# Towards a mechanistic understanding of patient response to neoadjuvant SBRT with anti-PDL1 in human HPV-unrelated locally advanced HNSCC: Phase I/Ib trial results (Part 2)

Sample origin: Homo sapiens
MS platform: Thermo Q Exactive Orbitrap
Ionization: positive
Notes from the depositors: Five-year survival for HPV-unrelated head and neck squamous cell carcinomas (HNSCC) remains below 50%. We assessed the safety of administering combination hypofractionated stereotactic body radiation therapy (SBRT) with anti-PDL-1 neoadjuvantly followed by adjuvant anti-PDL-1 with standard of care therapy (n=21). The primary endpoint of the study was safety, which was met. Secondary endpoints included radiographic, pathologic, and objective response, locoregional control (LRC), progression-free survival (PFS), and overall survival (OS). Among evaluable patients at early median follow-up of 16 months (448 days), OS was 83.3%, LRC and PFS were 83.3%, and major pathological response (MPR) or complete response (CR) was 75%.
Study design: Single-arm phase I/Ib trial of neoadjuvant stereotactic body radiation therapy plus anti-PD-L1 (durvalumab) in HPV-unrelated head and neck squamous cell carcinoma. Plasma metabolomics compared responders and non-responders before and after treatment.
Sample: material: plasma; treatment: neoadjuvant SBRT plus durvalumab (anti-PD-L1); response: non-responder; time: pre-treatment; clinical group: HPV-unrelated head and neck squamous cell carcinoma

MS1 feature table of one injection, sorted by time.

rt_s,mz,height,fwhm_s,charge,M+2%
72,351.020,4.5e4,5,-,-
72,120.044,4.2e4,10,-,-
72,352.046,3.8e4,31,-,-
72,229.011,3.3e4,8,-,-
72,325.220,3.2e4,4,-,-
72,227.200,2.5e4,10,-,-
72,174.112,2.4e4,2,-,-
72,119.014,2.4e4,2,-,-
73,355.024,1.3e5,34,-,-
73,154.967,1.2e5,51,-,-
73,349.007,1.2e5,52,-,-
73,224.076,8.4e4,11,-,-
73,388.046,8.1e4,31,-,-
73,205.097,3.0e4,7,-,-
73,493.995,2.9e4,9,-,-
73,160.097,2.3e4,6,-,-
73,173.117,2.2e4,4,-,-
73,124.039,2.2e4,4,-,-
73,201.976,2.7e4,9,-,-
74,101.011,3.7e4,9,-,-
74,213.185,2.5e4,9,-,-
74,193.989,2.5e4,3,-,-
74,196.044,1.9e4,2,-,-
74,288.004,1.9e4,3,-,-
76,124.977,2.2e4,6,-,-
77,127.075,4.2e4,7,-,-
77,86.084,3.0e4,25,-,-
77,384.122,2.9e4,7,-,-
77,142.097,2.8e4,9,-,-
77,70.492,2.3e4,3,-,-
77,85.028,2.2e4,5,-,-
77,234.133,2.1e4,3,-,-
77,379.044,2.1e4,3,-,-
77,97.065,2.0e4,3,-,-
77,99.014,4.3e4,15,-,-
77,117.980,2.1e4,3,-,-
77,122.547,7.6e4,5,-,-
77,132.035,3.7e4,12,-,-
77,193.034,3.6e4,23,-,-
77,123.080,2.8e4,31,-,-
77,116.524,2.7e4,8,-,-
77,171.138,2.4e4,8,-,-
77,77.999,2.4e4,3,-,-
77,183.138,2.2e4,4,-,-
77,111.044,2.2e4,4,-,-
77,271.226,2.1e4,6,-,-
78,200.972,3.7e5,54,-,-
78,143.959,1.8e5,54,-,-
78,199.029,1.0e5,39,-,-
78,180.159,9.6e4,58,-,-
78,119.081,6.9e4,15,-,-
78,328.102,3.2e5,13,1,-
78,108.517,2.3e5,34,-,-
78,350.084,8.6e4,12,-,-
78,101.011,3.1e4,8,-,-
78,105.091,3.0e4,17,-,-
78,91.050,2.9e4,13,-,-
78,193.989,2.8e4,19,-,-
78,129.054,2.6e4,8,-,-
78,140.011,2.1e4,5,-,-
79,101.509,7.5e4,53,-,-
79,70.029,5.2e4,13,-,-
79,99.014,4.6e4,2,-,-
79,172.018,3.1e4,18,-,-
79,102.508,2.2e4,5,-,-
79,185.153,2.0e4,5,-,-
79,70.492,2.4e4,5,-,-
79,86.079,2.2e4,9,-,-
79,214.988,2.2e4,4,-,-
80,201.972,2.8e4,25,-,-
80,133.930,8.4e4,50,-,-
80,145.954,7.3e4,50,-,-
80,99.055,7.2e4,51,-,-
80,199.001,4.3e4,44,-,-
80,359.007,3.3e4,17,-,-
80,179.093,3.2e4,22,-,-
80,493.995,2.9e4,7,-,-
80,76.076,2.4e4,2,-,-
80,110.009,2.3e4,5,-,-
80,112.076,2.2e4,4,-,-
80,375.166,2.1e4,5,-,-
80,126.103,1.0e5,17,-,-
80,98.071,8.4e4,31,-,-
80,174.953,7.0e4,30,-,-
80,357.008,4.5e4,20,-,-
80,113.107,3.1e4,10,-,-
80,84.960,2.2e4,3,-,-
81,75.055,2.4e5,49,-,-
81,118.967,9.1e4,52,-,-
81,236.074,7.1e4,53,-,-
81,128.118,4.7e4,26,-,-
81,102.535,3.1e4,11,-,-
81,232.154,2.4e4,3,-,-
81,163.965,7.2e4,49,-,-
81,136.062,4.9e4,28,-,-
81,156.966,4.2e4,28,-,-
81,94.065,2.7e4,5,-,-
81,173.117,2.2e4,7,-,-
81,85.028,2.2e4,4,-,-
81,175.024,2.0e4,3,-,-
81,142.967,3.7e4,49,-,-
82,117.970,1.5e5,49,-,-
82,133.975,1.0e5,50,-,-
82,194.975,6.1e4,10,-,-
82,135.970,5.5e4,49,-,-
82,88.023,3.0e4,12,-,-
82,129.091,2.4e4,4,-,-
83,159.969,1.9e5,32,-,-
83,190.979,1.7e5,13,-,-
83,139.075,8.2e4,57,-,-
83,103.087,6.4e4,35,-,-
83,151.950,5.1e4,11,-,-
83,169.960,2.0e4,3,-,-
83,148.018,1.5e5,43,-,-
83,132.957,1.3e5,44,-,-
83,149.953,8.8e4,12,-,-
83,131.930,6.1e4,28,-,-
83,99.014,5.5e4,5,-,-
83,141.979,5.3e4,19,-,-
83,180.950,4.4e4,11,-,-
83,182.947,3.4e4,10,-,-
83,167.963,3.4e4,11,-,-
83,227.200,2.6e4,3,-,-
83,181.993,2.6e4,9,-,-
83,108.067,2.4e4,6,-,-
83,209.153,2.3e4,11,-,-
83,152.939,1.1e5,44,-,-
83,213.185,2.3e4,9,-,-
83,97.065,2.3e4,7,-,-
83,136.925,2.2e4,7,-,-
83,115.039,2.2e4,12,-,-
83,115.095,2.1e4,5,-,-
83,197.153,1.9e4,4,-,-
84,153.998,7.2e4,11,-,-
84,154.936,3.6e4,44,-,-
84,162.002,2.0e4,4,-,-
84,116.972,2.0e5,53,-,-
84,131.974,1.7e5,35,-,-
84,162.998,1.7e5,19,-,-
84,192.976,1.0e5,12,-,-
84,148.977,9.5e4,34,-,-
84,151.941,9.3e4,46,-,-
84,138.986,8.8e4,19,-,-
84,167.977,7.6e4,19,-,-
84,88.503,6.1e4,11,-,-
84,158.972,3.8e4,41,-,-
84,333.914,3.4e4,14,-,-
84,153.948,3.3e4,10,-,-
84,95.044,2.8e4,5,-,-
84,159.084,2.7e4,28,-,-
84,391.986,2.5e4,1,-,-
84,124.977,2.4e4,5,-,-
84,123.117,2.2e4,11,-,-
84,190.993,1.1e5,19,-,-
84,101.011,3.2e4,6,-,-
86,99.014,5.7e4,3,-,-
86,193.965,5.7e4,49,-,-
86,194.096,4.8e4,36,-,-
86,115.954,3.9e4,42,-,-
86,153.127,3.7e4,49,-,-
86,138.980,3.3e4,4,-,-
86,133.101,3.2e4,41,-,-
86,153.936,3.1e4,14,-,-
86,403.968,2.2e4,3,-,-
86,160.097,2.0e4,3,-,-
87,172.956,3.4e5,35,-,-
87,134.972,3.0e5,49,-,-
87,161.970,1.7e5,51,-,-
87,176.013,9.3e4,43,-,-
87,128.019,4.5e4,48,-,-
87,211.136,4.2e4,13,-,-
87,159.113,3.4e4,15,-,-
87,303.921,3.4e4,26,-,-
87,129.054,3.0e4,15,-,-
87,126.055,2.7e4,30,-,-
87,114.971,2.7e4,13,-,-
87,151.075,2.5e4,12,-,-
87,443.985,2.5e4,1,-,-
87,183.138,2.3e4,4,-,-
87,120.024,2.4e5,44,-,-
87,176.972,1.0e5,32,-,-
87,134.928,7.0e4,50,-,-
87,149.940,7.0e4,22,-,-
87,111.968,4.4e4,37,-,-
87,141.102,4.3e4,17,-,-
87,139.112,2.8e4,28,-,-
87,153.033,2.8e4,27,-,-
87,157.097,2.6e4,4,-,-
87,324.883,2.6e4,15,-,-
87,170.961,2.3e4,15,-,-
87,137.079,2.2e4,3,-,-
87,185.153,2.2e4,8,-,-
87,159.006,2.1e4,11,-,-
88,116.966,3.3e4,20,-,-
88,224.039,2.2e4,2,-,-
88,326.937,2.6e4,9,-,-
88,191.956,2.3e4,3,-,-
88,117.980,2.2e4,4,-,-
89,116.524,2.5e4,6,-,-
89,76.076,2.2e4,6,-,-
90,145.134,8.8e4,13,-,-
90,209.092,4.5e4,7,-,-
90,101.011,3.1e4,7,-,-
90,250.941,2.6e4,12,-,-
90,112.076,2.3e4,10,-,-
90,149.060,6.6e4,19,-,-
90,162.149,5.9e4,13,-,-
90,271.074,5.9e4,7,-,-
90,493.994,2.1e4,4,-,-
90,250.147,1.9e4,4,-,-
91,99.014,4.5e4,4,-,-
91,130.123,2.7e4,15,-,-
91,131.049,2.6e4,6,-,-
91,91.054,2.2e4,6,-,-
91,182.948,2.0e4,3,-,-
91,182.029,2.7e5,15,-,-
91,144.138,7.5e4,13,-,-
91,140.962,5.4e4,55,-,-
91,127.123,4.1e4,14,-,-
91,103.054,3.8e4,8,-,-
91,180.034,2.9e4,13,-,-
91,173.117,2.7e4,6,-,-
91,125.060,2.5e4,3,-,-
91,489.958,2.5e4,10,-,-
91,160.097,2.2e4,2,-,-
91,111.080,2.2e4,3,-,-
92,104.107,3.2e5,13,-,-
92,86.096,3.0e5,14,-,-
92,107.070,2.0e5,63,-,-
92,117.102,6.4e4,14,-,-
92,92.071,4.3e4,13,-,-
92,291.951,4.2e4,41,-,-
92,118.065,3.5e4,33,-,-
92,127.039,3.2e4,35,-,-
92,144.043,3.1e4,32,-,-
92,181.033,2.9e4,12,-,-
92,176.128,2.8e4,11,-,-
92,226.073,2.7e4,7,-,-
92,205.045,2.6e4,5,-,-
92,167.963,2.4e4,3,-,-
92,96.515,2.4e4,9,-,-
92,488.960,2.2e4,5,-,-
92,235.169,2.1e4,4,-,-
92,111.055,4.3e4,56,-,-
92,110.009,2.4e4,8,-,-
92,115.095,2.1e4,5,-,-
92,121.084,1.3e5,13,-,-
92,210.024,1.1e5,17,-,-
92,160.133,4.1e4,13,-,-
92,222.081,4.1e4,11,-,-
92,266.086,3.0e4,9,-,-
92,102.508,2.7e4,1,-,-
92,155.991,2.4e4,11,-,-
92,159.102,2.1e4,7,-,-
92,379.990,2.1e4,3,-,-
93,101.011,2.9e4,4,-,-
93,183.138,2.4e4,11,-,-
93,135.926,2.3e4,3,-,-
93,251.074,2.7e4,13,-,-
93,305.017,2.6e4,6,-,-
93,137.079,2.4e4,6,-,-
93,219.019,2.3e4,5,-,-
93,146.081,3.1e4,21,-,-
94,130.966,1.2e5,39,-,-
94,103.095,8.2e4,15,-,-
94,331.915,4.6e4,42,-,-
94,157.994,3.9e4,2,-,-
94,139.087,3.2e4,22,-,-
94,181.122,2.6e4,10,-,-
94,214.988,2.4e4,9,-,-
94,171.138,2.4e4,10,-,-
94,124.978,2.3e4,4,-,-
94,659.834,2.2e4,4,-,-
94,79.021,3.6e5,56,-,-
94,224.076,2.8e5,13,-,-
94,229.055,4.7e4,15,-,-
94,223.080,3.1e4,10,-,-
94,250.075,2.8e4,12,-,-
94,127.112,2.8e4,8,-,-
94,209.153,2.6e4,11,-,-
94,202.974,2.6e4,10,-,-
94,241.216,2.3e4,11,-,-
94,195.088,2.2e4,3,-,-
96,252.071,2.6e5,17,-,-
96,200.996,3.0e4,13,-,-
96,85.028,2.4e4,10,-,-
96,220.051,2.8e4,34,-,-
96,101.011,2.7e4,2,-,-
96,105.091,2.4e4,10,-,-
96,99.092,2.1e4,6,-,-
96,125.107,1.4e5,16,-,-
96,187.931,2.8e4,7,-,-
96,137.096,2.6e4,11,-,-
96,173.117,2.6e4,5,-,-
96,191.956,2.6e4,3,-,-
96,153.936,2.2e4,4,-,-
96,123.117,2.1e4,10,-,-
96,281.922,2.1e4,4,-,-
96,238.952,2.0e4,3,-,-
97,189.959,7.2e4,33,-,-
97,148.097,6.3e4,17,-,-
97,204.989,3.1e4,31,-,-
97,227.200,2.6e4,9,-,-
97,185.154,2.6e4,9,-,-
97,229.011,2.5e4,20,-,-
97,157.097,2.4e4,4,-,-
97,125.060,2.4e4,7,-,-
97,76.076,2.3e4,5,-,-
97,172.169,1.8e4,4,-,-
97,81.070,5.0e4,62,-,-
97,112.076,2.4e4,5,-,-
97,160.097,2.2e4,6,-,-
97,223.096,2.2e4,3,-,-
97,208.039,2.1e4,8,-,-
97,234.170,2.0e4,4,-,-
97,391.986,2.8e4,12,-,-
98,99.044,1.0e5,55,-,-
98,101.011,2.9e4,3,-,-
98,101.079,2.1e4,4,-,-
99,236.095,1.9e4,4,-,-
99,173.984,2.0e4,3,-,-
99,96.515,2.4e4,5,-,-
99,250.147,1.8e4,3,-,-
100,157.122,2.1e4,6,-,-
100,638.100,2.0e4,3,-,-
100,428.036,1.9e4,3,-,-
100,109.101,4.4e4,56,-,-
100,204.123,2.3e4,3,-,-
100,175.024,2.2e4,4,-,-
100,91.054,2.2e4,4,-,-
101,237.945,2.2e4,4,-,-
101,193.034,4.2e4,6,-,-
101,147.029,2.5e4,3,-,-
101,97.065,1.8e4,3,-,-
102,125.071,1.2e5,5,-,-
102,290.978,4.3e4,6,-,-
102,129.102,1.0e5,2,-,-
102,118.123,3.2e4,2,-,-
102,122.096,3.5e5,2,-,-
102,186.956,2.2e5,28,-,-
102,151.097,1.6e5,6,-,-
102,208.133,9.1e4,1,-,-
102,99.014,5.5e4,5,-,-
102,222.112,5.0e4,1,-,-
102,168.123,3.7e4,15,-,-
103,209.102,3.4e5,1,-,-
103,182.081,3.3e5,1,-,-
103,375.139,2.6e5,1,-,-
103,144.102,2.1e5,2,-,-
103,242.982,2.1e5,51,-,-
103,254.159,1.8e5,2,-,-
103,403.171,1.2e5,1,-,-
103,220.118,9.7e4,1,-,-
103,227.982,9.0e4,30,-,-
103,166.097,5.2e4,2,-,-
103,119.957,4.4e4,47,-,-
103,173.079,4.3e4,4,-,-
103,369.351,4.2e4,3,-,-
103,127.967,3.9e4,40,-,-
103,138.980,3.3e4,6,-,-
103,195.123,3.5e5,2,-,-
103,171.993,3.1e5,35,-,-
103,201.008,2.8e5,7,-,-
103,117.959,2.4e5,53,-,-
103,176.953,2.3e5,51,-,-
103,169.977,2.0e5,6,-,-
103,111.984,1.9e5,9,-,-
103,177.952,1.9e5,48,-,-
103,324.217,1.7e5,15,-,-
103,192.138,1.6e5,1,-,-
103,98.014,1.6e5,16,-,-
103,100.513,1.5e5,54,-,-
103,322.143,1.3e5,1,-,-
103,245.063,1.2e5,1,-,-
103,248.022,9.1e4,3,-,-
103,128.107,8.4e4,3,-,-
103,112.967,7.0e4,7,-,-
103,154.086,6.2e4,1,-,-
103,155.974,4.9e4,53,-,-
103,326.937,3.5e4,3,-,-
103,145.979,3.1e5,2,-,-
103,191.978,2.7e5,2,-,-
103,249.054,2.7e5,2,-,-
103,137.987,2.6e5,4,-,-
103,354.011,2.1e5,15,-,-
103,254.009,1.6e5,2,-,-
103,147.977,1.5e5,1,-,-
103,148.953,1.3e5,2,-,-
103,356.009,1.3e5,3,-,-
103,165.983,1.2e5,4,-,-
103,100.967,1.2e5,50,-,-
103,141.989,9.1e4,7,-,-
103,224.128,7.4e4,12,-,-
103,213.123,6.2e4,1,-,-
103,78.999,5.1e4,4,-,-
103,310.022,4.7e4,16,-,-
103,197.992,3.3e4,29,-,-
104,126.091,3.9e5,2,-,-
104,150.128,3.2e5,3,-,-
104,175.096,1.7e5,1,-,-
